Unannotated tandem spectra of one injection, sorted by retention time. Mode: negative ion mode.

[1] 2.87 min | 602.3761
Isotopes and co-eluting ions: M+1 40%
59.0139|1; 224.0739|3; 242.0773|1; 303.2342|40; 305.2417|2; 457.2342|2; 506.3213|1; 528.3041|100; 530.3281|9; 552.3052|2

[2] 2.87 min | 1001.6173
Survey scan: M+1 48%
303.2415|2; 498.2617|5; 499.2691|5; 500.2776|100; 501.2997|4; 502.2724|2; 554.3282|3

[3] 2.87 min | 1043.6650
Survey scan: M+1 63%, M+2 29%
303.2391|3; 498.2648|7; 498.7449|1; 499.2628|5; 500.2776|100; 501.2870|11; 502.2818|6; 526.2840|1

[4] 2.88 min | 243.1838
41.9981|2; 59.0139|7; 71.0167|2; 79.9564|10; 80.9623|9; 82.0636|3; 89.0224|2; 96.9591|100; 106.0304|4; 130.0911|4; 138.9667|34; 150.9655|2; 182.1590|2; 199.1825|4; 225.0027|3

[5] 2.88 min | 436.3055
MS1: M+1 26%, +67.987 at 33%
78.9605|38; 87.9700|3; 121.9984|3; 122.9845|3; 130.0863|3; 138.9783|3; 140.0090|45; 152.9995|3; 196.0376|100; 239.2368|58; 240.1332|5; 368.1858|5; 375.2247|24; 393.2388|4; 400.2197|3

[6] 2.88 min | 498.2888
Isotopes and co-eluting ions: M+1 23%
196.0356|1; 203.1789|2; 214.0473|3; 257.2279|11; 301.2163|100

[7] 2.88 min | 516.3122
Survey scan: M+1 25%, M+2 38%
203.1769|2; 214.0493|3; 239.1977|3; 241.2145|31; 257.2279|14; 301.2163|100; 466.2936|16; 498.2712|5

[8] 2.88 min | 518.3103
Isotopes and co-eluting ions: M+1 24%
142.9761|2; 193.9790|3; 195.9707|2; 197.9686|3; 199.9746|2; 224.0635|2; 239.1955|5; 241.2145|100; 242.0818|8; 242.2195|5; 243.2245|5; 245.8704|2; 248.9717|2; 250.9669|3; 293.2479|3; 304.2360|2; 305.9764|2; 313.0745|2; 464.8564|3; 466.2906|76; 468.2986|6; 518.3129|5

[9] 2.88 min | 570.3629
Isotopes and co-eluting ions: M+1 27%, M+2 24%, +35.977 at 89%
59.0161|1; 122.9767|1; 152.9995|1; 224.0656|3; 241.2211|5; 242.0621|1; 242.2217|1; 244.0997|1; 293.2383|2; 294.2547|1; 294.3584|1; 295.2608|39; 385.1684|1; 419.2459|1; 466.2906|4; 468.3016|2; 490.2451|1; 496.3251|2; 512.2742|1; 517.2736|1; 518.3289|5; 520.3401|100

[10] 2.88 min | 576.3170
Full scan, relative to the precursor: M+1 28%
224.0698|3; 257.2234|2; 301.2163|44; 526.2906|100

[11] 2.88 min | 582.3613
224.0698|3; 257.2211|2; 283.2584|1; 301.2139|25; 305.2467|6; 307.2658|13; 508.3251|6; 526.2939|100; 530.3218|15; 532.3431|46

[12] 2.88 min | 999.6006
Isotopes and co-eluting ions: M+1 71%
283.2561|2; 301.2188|4; 302.2196|2; 303.2318|3; 305.2467|3; 307.2609|6; 478.2866|5; 498.2587|94; 499.2661|20; 500.2746|100; 501.2778|3; 508.3409|3; 530.3153|7; 532.3334|19

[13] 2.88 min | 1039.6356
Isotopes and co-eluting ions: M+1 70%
301.2139|6; 498.2587|100; 500.2809|4

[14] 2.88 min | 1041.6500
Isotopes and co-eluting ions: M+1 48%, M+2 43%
214.0452|1; 257.2279|1; 301.2188|5; 303.2220|3; 498.2556|100; 499.2661|24; 500.2715|90; 526.2939|1; 574.2100|2; 1019.6663|1; 1039.5746|15

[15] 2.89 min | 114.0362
42.0026|100; 71.0215|25; 79.9577|21; 81.9593|25

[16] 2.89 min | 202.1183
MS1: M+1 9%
41.0004|4; 41.9990|41; 43.0187|11; 55.0162|4; 59.0107|4; 67.0254|4; 73.0263|4; 94.0408|7; 98.0010|4; 106.0319|19; 114.0950|4; 115.0155|7; 116.0169|7; 121.0565|11; 122.0388|4; 130.0879|15; 131.0240|4; 147.0288|19; 149.0361|28; 156.0987|4; 158.0802|4; 164.0546|100

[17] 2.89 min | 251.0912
65.0170|1; 80.0281|1; 92.0266|4; 108.0207|4; 118.0434|2; 134.0266|1; 135.0290|100; 161.0428|15

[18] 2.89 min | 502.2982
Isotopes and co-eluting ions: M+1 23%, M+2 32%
227.2024|100; 242.0796|2; 305.2467|3; 436.2801|2; 452.2776|38

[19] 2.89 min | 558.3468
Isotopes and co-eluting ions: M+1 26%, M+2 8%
224.0698|3; 227.2003|9; 281.2493|39; 282.2470|1; 283.2584|3; 452.2836|5; 506.3246|100; 508.3282|15

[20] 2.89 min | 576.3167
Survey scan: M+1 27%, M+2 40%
224.0698|3; 242.0774|1; 257.2256|3; 301.2188|42; 506.3246|2; 526.2906|100

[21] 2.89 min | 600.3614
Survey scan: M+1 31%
224.0677|2; 242.0818|1; 257.2301|2; 301.2188|30; 526.2939|100

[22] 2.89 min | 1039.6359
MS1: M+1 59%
301.2163|10; 498.2587|100; 526.2971|14

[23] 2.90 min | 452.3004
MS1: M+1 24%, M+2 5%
124.0043|1; 136.0057|1; 224.0635|2; 227.2003|100; 242.0796|2; 255.2303|3

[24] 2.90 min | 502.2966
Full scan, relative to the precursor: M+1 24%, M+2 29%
227.2024|100; 242.0796|1; 452.2776|34

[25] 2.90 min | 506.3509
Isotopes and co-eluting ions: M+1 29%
78.9568|1; 168.0384|3; 224.0656|12; 227.2003|100; 228.2054|11; 229.2064|11; 242.0818|3; 244.0778|1; 279.2355|2; 280.2391|1; 281.2469|95; 444.1643|1; 452.2776|29; 453.2823|2; 454.2822|19; 456.2972|1

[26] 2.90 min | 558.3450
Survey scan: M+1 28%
224.0656|2; 281.2469|34; 282.2541|1; 283.2584|2; 506.3246|100; 508.3314|11

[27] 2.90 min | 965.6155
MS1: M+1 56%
281.2516|13; 282.2565|1; 283.2537|2; 301.2139|4; 496.7291|1; 498.2618|100; 499.2630|1; 506.3246|56; 508.3250|6

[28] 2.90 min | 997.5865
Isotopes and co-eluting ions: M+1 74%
301.2261|3; 452.2657|5; 476.2787|5; 478.2958|2; 480.3048|6; 497.9858|2; 498.2555|100; 502.2788|18; 530.3088|17; 947.5818|2; 965.5757|9

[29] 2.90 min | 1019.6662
301.2236|2; 452.2716|2; 478.2866|4; 496.7416|1; 498.2587|100; 499.2850|2; 500.2714|2; 502.2851|2; 530.2926|3

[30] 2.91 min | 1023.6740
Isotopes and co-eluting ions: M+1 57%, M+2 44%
452.2686|20; 498.2587|25; 499.2724|2; 500.2746|3; 501.2903|2; 502.2693|100; 503.2745|3; 504.2650|8; 505.3037|3; 506.3183|23; 555.3115|3; 556.3154|88; 964.5367|2; 973.6098|5; 1019.6303|7

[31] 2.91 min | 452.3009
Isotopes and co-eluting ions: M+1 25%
136.0073|2; 168.0403|1; 227.2003|100; 242.0774|2; 255.2371|4

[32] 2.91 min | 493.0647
79.9577|7; 96.0107|5; 122.9752|20; 144.0788|5; 186.0449|5; 205.0119|5; 215.1136|5; 233.0177|5; 241.0225|5; 247.0242|5; 253.2182|5; 255.1001|7; 259.0206|5; 262.1580|7; 272.1376|7; 281.2445|100; 315.0968|5; 328.1943|7; 425.2059|5; 439.2262|5; 449.2790|7; 457.2373|16

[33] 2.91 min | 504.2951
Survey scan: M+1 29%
227.2024|100; 228.2033|4; 229.2064|3; 242.0818|2; 279.2308|3; 452.2746|36; 454.2822|4

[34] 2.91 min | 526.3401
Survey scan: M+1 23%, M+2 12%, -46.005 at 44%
59.0150|5; 224.0740|2; 227.2003|100; 242.0774|3; 249.1824|1; 251.1962|1; 279.2331|1; 301.2163|7; 329.2440|2; 452.2716|43; 454.2762|1; 476.2756|2; 482.2409|2

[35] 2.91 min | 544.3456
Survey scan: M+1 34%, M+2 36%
168.0421|1; 224.0677|5; 227.2024|10; 242.0818|1; 267.2267|5; 269.2475|48; 301.2212|1; 452.2716|10; 492.3102|10; 494.3234|100

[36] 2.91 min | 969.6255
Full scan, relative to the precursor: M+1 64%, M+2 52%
152.9960|3; 224.0719|2; 227.1982|2; 267.2313|5; 269.2452|18; 436.2976|2; 448.2787|2; 452.2776|28; 474.2628|3; 492.3071|8; 494.1172|2; 494.3172|41; 500.2180|2; 500.6801|2; 501.2841|3; 502.2631|100; 542.3470|1; 544.1092|1; 544.3386|1; 561.7380|1; 919.5740|5; 933.4717|2

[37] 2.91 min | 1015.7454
87.9753|9; 277.2102|11; 452.2896|33; 498.2587|33; 502.2693|100; 505.2816|9; 522.0822|9; 530.0467|9; 533.2935|9; 544.3124|9; 694.3301|11; 695.3192|22; 695.6676|11; 747.3279|9; 747.6968|9; 748.3617|9; 748.9846|9; 749.2077|9; 749.5231|9; 919.5995|11; 969.5536|22; 979.4769|11

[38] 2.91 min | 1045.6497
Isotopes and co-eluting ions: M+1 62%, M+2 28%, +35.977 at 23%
144.9742|17; 436.2683|20; 452.2925|40; 478.2804|20; 498.2650|40; 500.2494|20; 502.2725|80; 503.2809|40; 504.2713|60; 526.2809|40; 527.2969|20; 528.3043|40; 530.2926|20; 550.2596|80; 556.3021|40; 576.2862|20; 577.2953|40; 578.2783|100; 973.4563|40; 993.5748|20; 1010.4207|20; 1015.6629|100

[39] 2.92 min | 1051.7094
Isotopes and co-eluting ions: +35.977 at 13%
224.0656|2; 255.2303|2; 452.2686|2; 480.2986|21; 481.3155|2; 482.3335|2; 498.2524|2; 502.2820|2; 504.3091|9; 505.3227|2; 506.3246|32; 530.2958|67; 531.2930|7; 532.2912|13; 554.3086|4; 555.2950|7; 556.3121|100; 558.2993|4; 730.0073|4; 766.3331|4; 999.6393|6; 1001.6487|6

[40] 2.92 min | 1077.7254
94.9246|5; 123.9480|5; 480.3110|5; 481.2909|5; 498.2273|5; 504.3028|16; 505.3069|5; 506.3341|26; 507.3275|5; 530.2991|32; 531.2996|5; 532.2977|16; 554.3218|5; 555.2983|10; 556.3055|100; 557.3268|10; 558.3093|21; 581.3000|5; 582.3068|16; 610.1545|5; 1001.6398|10; 1051.6575|16

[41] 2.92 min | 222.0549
41.9989|3; 43.0233|3; 59.0139|3; 72.0138|3; 74.0228|3; 79.9564|57; 80.9636|45; 84.0113|3; 86.0275|3; 93.0337|3; 93.9809|3; 94.9807|3; 96.0465|13; 97.0296|3; 98.0066|3; 99.0444|3; 104.0371|3; 106.9803|26; 112.0359|3; 124.0089|100; 152.0102|3; 168.0985|3

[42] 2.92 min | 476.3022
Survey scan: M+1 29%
78.9593|2; 196.0375|1; 214.0431|2; 279.2330|100

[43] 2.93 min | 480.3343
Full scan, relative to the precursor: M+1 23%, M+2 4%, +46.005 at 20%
224.0676|8; 242.0773|2; 255.2325|100; 279.2283|4

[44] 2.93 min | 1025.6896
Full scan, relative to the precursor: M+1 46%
480.3139|20; 530.2989|100; 975.6407|3

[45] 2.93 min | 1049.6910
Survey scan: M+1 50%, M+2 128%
480.3108|32; 481.2969|1; 482.3025|1; 502.2912|4; 503.3059|2; 504.3090|14; 528.6853|1; 530.3021|100; 531.3058|3; 532.3040|11; 533.3031|1; 552.3019|3; 553.2964|3; 554.2952|28; 555.3014|1; 975.6364|4; 999.6390|3; 1025.6204|9

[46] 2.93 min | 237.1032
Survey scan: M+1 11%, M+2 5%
42.0008|26; 59.0139|3; 71.0144|2; 72.0090|3; 79.9576|100; 80.9661|41; 93.9768|2; 97.0075|2; 106.9803|21; 112.0820|2; 114.0320|4; 115.0140|82; 124.0089|15; 129.1040|13; 140.0089|2; 143.1223|2; 150.9966|2; 155.1257|2; 171.1164|6; 173.1279|7; 179.0165|3; 180.0257|6

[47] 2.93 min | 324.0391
72.9926|13; 79.9576|25; 106.9818|25; 115.0215|13; 143.1172|13; 150.0448|13; 166.0206|50; 173.1242|13; 180.0332|13; 188.0244|25; 217.9693|38; 218.9788|25; 219.9886|63; 231.0162|50; 237.1005|38; 259.0182|38; 261.9918|38; 262.9936|100; 277.9758|38; 289.9865|25; 290.9925|25; 306.0107|63

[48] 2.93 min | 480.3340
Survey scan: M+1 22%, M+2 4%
224.0676|11; 242.0795|2; 255.2303|100

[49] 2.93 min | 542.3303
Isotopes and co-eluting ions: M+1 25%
224.0676|3; 255.2325|42; 267.2266|5; 480.3108|100; 481.3123|2; 482.3179|9; 492.3038|9

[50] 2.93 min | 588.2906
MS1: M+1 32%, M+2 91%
92.9280|100; 94.9260|2; 224.0634|1; 242.0598|1; 256.2078|1; 267.2289|4; 357.0031|1; 408.9737|1; 458.2383|1; 480.3139|1; 481.2876|1; 492.3038|6; 500.2744|2; 502.3070|1; 508.0999|1; 508.2108|1; 512.1722|2; 514.2830|1; 538.2734|2; 542.2028|1; 544.2303|1; 552.2623|2

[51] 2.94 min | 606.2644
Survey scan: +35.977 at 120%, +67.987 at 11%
92.9293|12; 94.9821|5; 108.9032|12; 110.8964|100; 129.0481|6; 168.0111|6; 329.2414|12; 331.2742|6; 412.4511|6; 437.4754|6; 458.2323|6; 480.2985|18; 526.2808|6; 530.2989|6; 538.2506|12; 547.2111|6; 554.3250|12; 556.3384|18; 568.3117|6; 570.1625|6; 570.3370|12; 588.3517|6

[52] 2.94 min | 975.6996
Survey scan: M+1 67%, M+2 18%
87.9674|6; 110.8920|6; 201.0252|6; 242.0861|6; 245.7866|6; 255.2213|6; 310.1075|6; 328.9253|6; 375.1810|6; 435.2502|6; 474.2627|6; 476.2785|6; 478.2895|6; 479.3011|6; 480.3077|100; 484.1838|6; 554.2985|6; 556.3384|6; 606.2069|6; 606.3488|6; 895.5234|6; 939.5782|13

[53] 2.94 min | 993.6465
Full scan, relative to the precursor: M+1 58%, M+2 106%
196.0375|5; 206.0171|5; 279.2236|5; 301.2187|6; 372.1873|5; 472.2358|6; 474.2657|18; 476.2847|18; 478.2833|6; 480.3139|30; 497.2019|6; 498.2617|100; 500.2776|18; 528.2976|6; 939.5352|6; 943.5843|6; 955.5753|6; 957.4746|6; 957.5920|6; 975.4257|6; 975.6451|18; 976.4793|6

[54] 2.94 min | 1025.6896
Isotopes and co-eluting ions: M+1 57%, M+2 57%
480.3077|20; 530.2989|100; 975.6276|2

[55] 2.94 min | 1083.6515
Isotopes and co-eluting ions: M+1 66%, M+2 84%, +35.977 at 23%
92.9280|8; 480.3077|27; 530.3021|100; 532.2975|1; 552.2853|1; 588.2664|4; 975.6495|6; 1025.6519|6

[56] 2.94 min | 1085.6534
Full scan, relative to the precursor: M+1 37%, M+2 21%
92.9266|67; 94.9246|92; 134.8902|14; 344.2831|14; 478.2772|17; 480.3047|51; 498.2617|14; 502.2755|17; 528.2847|14; 530.2957|95; 531.2864|17; 532.2975|100; 532.9267|14; 538.2474|17; 540.2021|17; 554.2919|17; 588.2562|34; 590.2621|67; 591.2458|17; 1047.5823|17; 1049.5208|17; 1083.6057|51

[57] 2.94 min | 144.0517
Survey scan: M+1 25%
41.0058|86; 83.0507|86; 102.0401|100; 116.0457|100

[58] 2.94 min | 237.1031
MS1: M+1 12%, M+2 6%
41.9981|14; 59.0140|3; 71.0120|1; 72.0126|1; 79.9577|100; 80.9661|26; 87.0053|1; 94.9794|2; 97.0034|2; 106.9804|23; 112.0821|1; 114.0275|2; 115.0141|36; 122.9612|1; 124.0059|22; 129.0993|8; 150.9949|2; 155.1205|2; 171.1184|3; 173.1280|6; 179.0128|8; 180.0202|13

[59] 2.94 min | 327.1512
41.9981|19; 59.0161|9; 71.0274|9; 73.0323|19; 79.9590|28; 80.9636|9; 83.0494|81; 91.0586|9; 102.0231|19; 103.0548|9; 106.0406|19; 106.9789|19; 124.0075|65; 130.0880|46; 144.0704|19; 151.0278|19; 173.1280|19; 180.0711|19; 183.1333|19; 237.0920|100; 283.2325|28; 309.0495|37

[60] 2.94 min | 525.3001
116.0518|4; 118.0496|8; 141.0085|4; 163.0949|8; 164.0691|4; 166.0134|4; 174.0575|4; 184.1083|4; 186.0545|4; 196.0396|8; 225.1841|12; 242.1125|12; 276.1654|19; 284.2338|8; 301.2091|8; 327.2379|8; 328.2402|15; 424.2300|8; 443.2084|8; 457.2375|8; 481.2479|100; 489.3091|8

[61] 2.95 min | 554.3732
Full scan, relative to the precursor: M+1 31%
59.0140|2; 224.0720|4; 255.2327|35; 277.2173|11; 279.2285|3; 478.2898|1; 480.3111|100; 502.2916|21; 504.3062|7

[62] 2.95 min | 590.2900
59.0150|2; 92.9308|2; 94.9233|83; 96.9176|2; 108.9047|2; 168.0476|4; 193.9751|2; 199.0398|2; 224.0657|8; 242.0862|4; 255.2349|34; 277.2127|36; 278.2220|4; 279.2309|8; 295.2295|4; 315.1867|8; 478.8340|4; 480.3050|100; 495.2770|4; 502.2916|61; 504.3030|16; 540.2775|8

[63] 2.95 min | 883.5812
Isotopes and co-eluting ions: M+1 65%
70.9398|43; 94.9260|100; 241.0160|50; 315.1917|100; 417.2285|100; 427.2340|43; 437.2523|43; 540.2351|50; 554.2227|50; 579.2590|50; 581.3071|50; 590.3273|43; 597.2961|43; 599.2623|43; 608.3232|43; 611.1931|43; 627.1945|43; 663.7184|43; 667.3729|50; 718.4389|43; 801.2960|50; 880.7488|50

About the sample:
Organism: Haliotis discus hannai
Acquired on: ABI Sciex 5600 TripleTOF
Study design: Juvenile Pacific abalone were acclimated at 10 °C or 30 °C for 62 days, then exposed to acute 31 °C heat stress. Hepatopancreas metabolomes were compared before and after heat exposure to study metabolic adaptation to heat.
Method: negative ion mode, HILIC
Material: hepatopancreas
Treatment: 31 °C acute heat for 3 hours
Acclimation: 30 °C for 62 days
Sample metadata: chromatography: HILIC; Acquity UPLC BEH Amide (100 x 2.1mm, 1.7µm)
Study: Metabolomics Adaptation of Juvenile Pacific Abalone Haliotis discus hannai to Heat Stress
